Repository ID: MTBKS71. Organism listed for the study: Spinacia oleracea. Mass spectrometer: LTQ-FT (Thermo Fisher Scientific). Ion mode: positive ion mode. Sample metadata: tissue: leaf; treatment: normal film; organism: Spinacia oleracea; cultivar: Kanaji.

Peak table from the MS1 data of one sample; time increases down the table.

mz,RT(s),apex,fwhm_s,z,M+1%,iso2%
841.184,1234,1.8e4,12,-,-,-
830.189,1234,1.6e4,8,2,64,-
200.812,1234,1.6e4,8,-,-,-
825.210,1234,1.6e4,12,-,-,-
1211.533,1234,1.5e4,14,2,116,-
820.254,1234,1.4e4,12,1,47,-
1204.340,1234,1.0e4,8,-,-,-
249.207,1234,8.3e3,18,-,-,-
552.808,1234,8.2e3,18,-,-,-
797.291,1234,7.3e3,8,-,-,-
614.262,1235,2.7e4,14,-,-,-
552.837,1235,2.5e4,20,-,-,-
921.382,1235,2.0e4,18,-,-,-
394.890,1235,2.0e4,32,-,-,-
1105.647,1235,1.9e4,12,-,-,-
460.704,1235,1.8e4,20,-,-,-
368.565,1235,1.5e4,18,-,-,-
309.998,1235,1.0e4,72,-,-,-
822.203,1235,9.6e3,10,2,83,-
345.527,1235,9.5e3,16,-,-,-
1206.670,1235,9.3e3,12,3,134,-
429.076,1235,9.2e3,12,-,-,-
381.036,1235,8.0e3,71,-,-,-
1207.179,1235,6.8e3,8,-,-,-
425.264,1237,1.7e4,30,-,-,-
754.259,1237,1.6e4,8,-,-,-
657.129,1237,1.1e4,6,-,-,-
328.584,1239,2.2e4,8,-,-,-
691.057,1239,2.1e4,8,-,-,-
552.848,1239,1.8e4,14,-,-,-
789.779,1239,1.5e4,14,-,-,-
857.274,1239,1.3e4,8,-,-,-
460.710,1239,1.2e4,12,-,-,-
502.592,1239,1.1e4,12,-,-,-
425.271,1239,1.0e4,14,-,-,-
394.895,1239,1.0e4,16,-,-,-
394.901,1239,6.8e3,14,-,-,-
350.118,1241,1.8e4,20,-,-,-
642.241,1241,1.2e4,10,-,-,-
551.353,1245,1.2e4,16,-,-,-
